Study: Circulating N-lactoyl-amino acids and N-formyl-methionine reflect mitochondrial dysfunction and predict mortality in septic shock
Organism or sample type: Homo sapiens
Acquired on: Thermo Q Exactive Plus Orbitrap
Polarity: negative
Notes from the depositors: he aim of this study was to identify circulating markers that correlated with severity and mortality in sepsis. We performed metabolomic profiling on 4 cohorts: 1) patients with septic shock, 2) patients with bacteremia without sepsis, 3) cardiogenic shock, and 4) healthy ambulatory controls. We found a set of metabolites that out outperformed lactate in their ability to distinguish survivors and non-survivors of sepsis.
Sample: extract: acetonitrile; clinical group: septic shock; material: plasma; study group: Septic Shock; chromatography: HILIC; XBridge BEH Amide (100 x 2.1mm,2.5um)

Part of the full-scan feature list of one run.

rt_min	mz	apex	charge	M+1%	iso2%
3.66	139.985	1.1e6	-	-	-
3.68	224.079	1.5e7	1	9	1
3.68	260.056	6.3e6	1	8	32
3.68	103.040	5.2e6	-	-	-
3.68	528.264	1.4e6	1	28	-
3.70	263.104	5.8e7	1	14	1
3.70	145.062	2.7e6	1	5	-
3.70	102.020	2.6e6	1	7	3
3.70	563.134	1.3e6	1	26	-
3.70	302.115	1.1e6	-	-	-
3.72	101.025	4.6e6	1	12	4
3.72	166.018	2.0e6	-	-	-
3.72	481.245	1.5e6	1	26	-
3.72	117.019	1.2e6	-	-	-
3.72	196.029	1.1e6	-	-	-
3.74	124.991	1.3e8	1	2	5
3.74	106.059	2.2e7	1	4	1
3.74	215.074	1.3e7	1	9	-
3.74	218.092	1.1e7	1	8	-
3.74	548.123	5.1e6	1	30	4
3.74	159.030	3.4e6	-	-	-
3.74	92.035	3.3e6	-	-	-
3.74	147.066	3.2e6	-	-	-
3.74	94.981	3.1e6	-	-	-
3.74	214.077	2.9e6	-	-	-
3.74	75.009	2.4e6	1	3	19
3.74	217.096	2.4e6	-	-	-
3.74	79.958	2.3e6	-	-	-
3.74	221.111	2.0e6	-	-	-
3.74	237.025	1.5e6	-	-	-
3.74	151.026	1.3e6	1	8	-
3.74	106.981	1.2e6	-	-	-
3.74	151.007	1.1e6	-	-	-
3.74	125.991	1.0e6	-	-	-
3.74	183.139	1.0e6	-	-	-
3.76	103.040	5.8e7	1	2	1
3.76	89.025	7.5e6	-	-	-
3.76	300.040	2.2e6	-	-	-
3.76	255.233	1.6e6	1	16	-
3.76	195.033	1.4e6	-	-	-
3.76	73.030	1.1e6	-	-	-
3.78	464.302	6.9e6	1	28	4
3.78	262.014	4.9e6	2	23	-
3.78	233.084	4.3e6	1	10	-
3.78	230.997	3.6e6	1	8	-
3.78	194.046	2.5e6	-	-	-
3.78	128.047	1.7e6	-	-	-
3.78	236.103	1.7e6	-	-	-
3.78	345.156	1.1e6	1	17	-
3.80	305.055	1.5e6	1	14	31
3.80	207.014	1.4e6	-	-	-
3.82	225.025	1.0e7	1	2	4
3.82	251.095	2.5e6	1	9	-
3.82	224.028	2.4e6	-	-	-
3.82	355.069	1.0e6	-	-	-
3.84	92.928	7.8e6	-	-	-
3.84	94.925	5.5e6	-	-	-
3.84	246.992	2.1e6	1	9	-
3.84	262.039	2.0e6	1	8	-
3.84	539.250	1.0e6	1	34	-
3.86	134.895	6.7e6	-	-	-
3.86	511.291	5.7e6	1	28	6
3.86	336.073	4.5e6	1	16	-
3.86	136.892	2.1e6	-	-	-
3.86	509.276	1.3e6	1	31	-
3.86	193.035	1.3e6	-	-	-
3.86	181.072	1.2e6	-	-	-
3.86	197.808	1.2e6	-	-	-
3.88	308.078	4.9e6	1	14	-
3.88	175.025	1.2e6	-	-	-
3.88	307.119	1.2e6	1	18	-
3.90	506.113	2.4e6	1	27	-
3.90	525.271	2.3e6	1	33	7
3.90	82.954	1.2e6	-	-	-
3.90	325.081	1.2e6	1	12	21
3.92	201.054	3.0e6	1	6	32
3.92	117.056	1.4e6	-	-	-
3.94	416.121	6.1e7	1	19	4
3.94	129.019	5.7e6	1	5	-
3.94	191.020	2.9e6	1	8	-
3.94	373.114	1.0e6	1	17	-
3.96	99.045	3.1e6	1	6	-
3.96	833.248	1.4e6	1	34	9
3.96	474.079	1.2e6	1	21	30
4.00	230.997	5.8e6	1	8	4
4.00	300.040	2.7e6	1	8	4
4.02	261.008	1.7e6	1	9	-
4.03	188.057	4.2e6	1	7	-
4.03	243.018	3.2e6	1	6	4
4.03	539.250	3.1e6	1	29	-
4.03	133.051	1.8e6	1	6	-
4.05	203.083	1.9e7	1	12	-
4.05	517.147	1.3e6	-	-	-
4.07	541.266	1.0e7	1	30	7
4.07	257.035	3.0e6	1	8	-
4.07	119.035	2.4e6	-	-	-
4.07	197.808	1.7e6	-	-	-
4.07	92.005	1.4e6	-	-	-
4.07	82.954	1.3e6	-	-	-
4.07	195.811	1.2e6	-	-	-
